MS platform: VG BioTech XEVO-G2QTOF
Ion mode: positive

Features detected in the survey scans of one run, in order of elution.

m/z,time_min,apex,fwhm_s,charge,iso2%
110.020,8.04,2.2e2,2,-,-
141.981,8.04,1.8e2,7,-,-
148.062,8.04,1.7e2,8,-,-
227.197,8.04,1.4e2,3,-,-
148.057,8.04,1.9e2,3,-,-
516.337,8.04,1.6e2,1,-,-
1003.805,8.04,1.4e2,1,-,-
163.040,8.05,2.0e2,3,-,-
169.975,8.05,1.7e2,4,-,-
285.179,8.05,1.7e2,2,-,-
195.992,8.05,1.6e2,6,-,-
295.229,8.05,1.9e2,1,-,-
153.131,8.05,1.7e2,2,-,-
171.150,8.05,1.6e2,2,-,-
284.909,8.05,1.3e2,1,-,-
186.982,8.06,2.7e2,3,-,-
147.930,8.06,1.8e2,3,-,-
130.049,8.06,2.4e2,5,-,-
112.519,8.06,2.1e2,6,-,-
142.989,8.07,1.3e2,2,-,-
249.187,8.07,2.6e2,1,-,-
169.972,8.07,1.8e2,2,-,-
281.243,8.07,2.3e2,1,-,-
149.931,8.07,2.2e2,2,-,-
295.223,8.08,2.2e2,3,-,-
186.956,8.08,1.4e2,4,-,-
163.037,8.08,2.3e2,2,-,-
184.978,8.08,1.5e2,3,-,-
131.532,8.09,1.5e2,1,-,-
185.153,8.09,1.4e2,2,-,-
158.960,8.09,3.9e2,3,-,-
171.146,8.09,1.7e2,4,-,-
156.990,8.09,1.7e2,4,-,-
213.185,8.10,2.5e2,2,-,-
297.240,8.10,1.4e2,3,-,-
227.203,8.10,1.3e2,2,-,-
281.250,8.11,3.4e2,8,-,-
130.010,8.11,1.5e2,1,-,-
182.962,8.11,1.3e2,2,-,-
129.127,8.12,4.4e2,4,-,-
188.960,8.12,1.6e2,3,-,-
269.205,8.12,1.4e2,6,-,-
251.199,8.13,1.5e2,5,-,-
169.085,8.13,1.5e2,2,-,-
139.987,8.13,3.7e2,13,-,-
169.975,8.13,2.0e2,1,-,-
141.982,8.14,1.9e2,2,-,-
153.125,8.14,1.5e2,7,-,-
111.112,8.14,1.4e2,2,-,-
281.240,8.14,2.5e2,6,-,-
131.532,8.14,2.3e2,1,-,-
387.197,8.14,1.6e2,5,-,-
211.169,8.14,1.3e2,2,-,-
113.016,8.15,2.5e2,8,-,-
419.255,8.15,1.8e2,3,-,-
112.519,8.15,3.0e2,1,-,-
130.007,8.15,2.3e2,4,-,-
387.189,8.15,2.0e2,2,-,-
156.992,8.15,2.3e2,5,-,-
147.929,8.15,1.8e2,3,-,-
269.185,8.15,1.6e2,3,-,-
227.203,8.16,1.9e2,3,-,-
91.503,8.16,2.8e2,3,-,-
437.276,8.16,2.6e2,3,-,-
486.293,8.16,1.4e2,3,-,-
233.190,8.19,4.0e2,4,-,-
165.980,8.19,2.2e2,3,-,-
94.046,8.19,1.6e2,5,-,-
498.322,8.19,3.8e2,3,-,-
130.049,8.19,2.8e2,11,-,-
251.203,8.20,2.3e2,4,-,-
223.989,8.20,1.8e2,4,-,-
279.235,8.20,1.4e2,3,-,-
213.182,8.20,1.3e2,4,-,-
295.227,8.20,1.7e2,4,-,-
469.253,8.20,1.3e2,1,-,-
435.253,8.20,2.1e2,5,1,-
233.183,8.21,2.0e2,2,-,-
525.238,8.21,1.9e2,2,-,-
454.263,8.21,1.8e2,2,-,-
169.978,8.21,1.4e2,5,-,-
163.037,8.21,1.9e2,4,-,-
102.032,8.21,1.8e2,1,-,-
307.229,8.22,2.0e2,2,-,-
156.988,8.22,1.8e2,4,-,-
195.995,8.22,1.5e2,1,-,-
149.930,8.22,2.0e2,2,-,-
190.956,8.22,1.7e2,7,-,-
491.222,8.22,1.6e2,4,-,-
234.196,8.22,1.3e2,3,-,-
182.963,8.23,2.0e2,2,-,-
293.209,8.23,1.9e2,2,-,-
213.184,8.23,1.8e2,1,-,-
112.516,8.23,1.8e2,2,-,-
453.264,8.24,2.9e2,6,-,-
188.956,8.24,1.5e2,2,-,-
325.242,8.24,4.0e2,1,-,-
251.199,8.24,1.8e2,2,-,-
498.318,8.24,1.8e2,2,-,-
163.042,8.25,1.5e2,3,-,-
140.993,8.25,1.4e2,3,-,-
1003.560,8.25,1.3e2,1,-,-
130.006,8.25,2.1e2,2,-,-
91.501,8.26,2.2e2,1,-,-
153.123,8.26,1.6e2,2,-,-
158.984,8.26,1.3e2,4,-,-
295.213,8.27,1.8e2,1,-,-
147.930,8.27,2.2e2,2,-,-
511.244,8.27,1.7e2,1,-,-
279.238,8.27,1.3e2,2,-,-
295.223,8.27,1.3e2,3,-,-
285.182,8.27,4.5e2,2,-,-
186.979,8.27,2.2e2,5,-,-
519.360,8.27,1.5e2,2,-,-
171.101,8.28,4.2e2,4,-,-
518.350,8.28,2.8e2,1,-,-
511.224,8.28,1.7e2,3,-,-
114.015,8.28,1.6e2,1,-,-
128.950,8.28,1.3e2,2,-,-
149.932,8.29,1.8e2,3,-,-
113.014,8.29,1.6e2,3,-,-
490.310,8.29,2.8e2,2,-,-
140.996,8.29,1.7e2,1,-,-
163.038,8.30,1.9e2,3,-,-
267.182,8.30,1.7e2,2,-,-
160.982,8.30,1.3e2,3,-,-
297.240,8.30,1.4e2,4,-,-
251.196,8.30,1.3e2,5,-,-
490.324,8.31,1.3e2,6,-,-
281.246,8.31,3.6e2,1,-,-
158.960,8.31,4.0e2,5,-,-
437.268,8.31,1.9e2,1,-,-
297.245,8.32,2.3e2,3,-,-
182.964,8.32,1.9e2,4,-,-
141.981,8.32,1.9e2,5,-,-
147.933,8.32,1.8e2,2,-,-
188.959,8.32,1.7e2,1,-,-
111.117,8.33,2.6e2,5,-,-
130.008,8.33,2.6e2,1,-,-
153.127,8.33,1.3e2,5,-,-
115.962,8.33,1.3e2,3,-,-
148.060,8.34,1.9e2,4,-,-
199.171,8.34,1.9e2,6,-,-
211.171,8.34,1.3e2,4,-,-
130.051,8.36,1.8e2,4,-,-
141.984,8.36,1.7e2,4,-,-
130.967,8.36,1.3e2,2,-,-
293.216,8.37,2.3e2,4,-,-
91.502,8.38,1.9e2,4,-,-
443.318,8.38,3.4e2,2,-,-
186.983,8.38,2.3e2,4,-,-
163.042,8.38,1.6e2,1,-,-
149.931,8.38,2.0e2,1,-,-
297.234,8.38,1.4e2,3,-,-
444.322,8.39,2.0e2,2,-,-
113.014,8.39,1.5e2,4,-,-
213.187,8.39,1.3e2,2,-,-
367.152,8.40,3.0e2,2,-,-
195.995,8.40,1.3e2,3,-,-
297.240,8.40,3.0e2,1,-,-
223.987,8.40,2.6e2,1,-,-
190.956,8.40,1.8e2,3,-,-
279.227,8.41,2.3e2,3,-,-
112.522,8.41,1.9e2,2,-,-
147.930,8.41,1.8e2,5,-,-
443.323,8.41,1.4e2,1,-,-
281.246,8.42,2.9e2,4,-,-
91.504,8.42,2.2e2,2,-,-
149.928,8.42,1.5e2,1,-,-
297.237,8.42,1.3e2,2,-,-
169.975,8.42,1.3e2,2,-,-
295.224,8.43,1.9e2,2,-,-
131.534,8.43,1.6e2,4,-,-
141.982,8.43,2.8e2,3,-,-
335.197,8.43,1.7e2,1,-,-
284.907,8.43,1.3e2,2,-,-
186.979,8.44,2.6e2,1,-,-
163.037,8.44,2.3e2,3,-,-
199.168,8.45,2.1e2,2,-,-
149.932,8.45,1.7e2,2,-,-
148.060,8.45,1.6e2,3,-,-
147.075,8.45,1.3e2,3,-,-
130.049,8.45,1.6e2,7,-,-
195.992,8.46,2.2e2,2,-,-
157.998,8.46,1.7e2,3,-,-
149.930,8.46,2.0e2,1,-,-
186.988,8.46,1.3e2,3,-,-
101.072,8.47,1.5e2,1,-,-
295.229,8.47,1.3e2,2,-,-
171.148,8.47,1.3e2,5,-,-
279.233,8.47,2.6e2,1,-,-
498.311,8.47,1.5e2,3,-,-
476.274,8.48,3.5e2,2,-,-
297.242,8.48,3.3e2,4,-,-
417.236,8.49,2.6e2,2,-,-
435.256,8.49,2.4e2,2,-,-
147.930,8.49,2.3e2,1,-,-
131.533,8.49,2.0e2,5,-,-
476.279,8.50,3.8e2,4,1,-
186.983,8.50,3.3e2,2,-,-
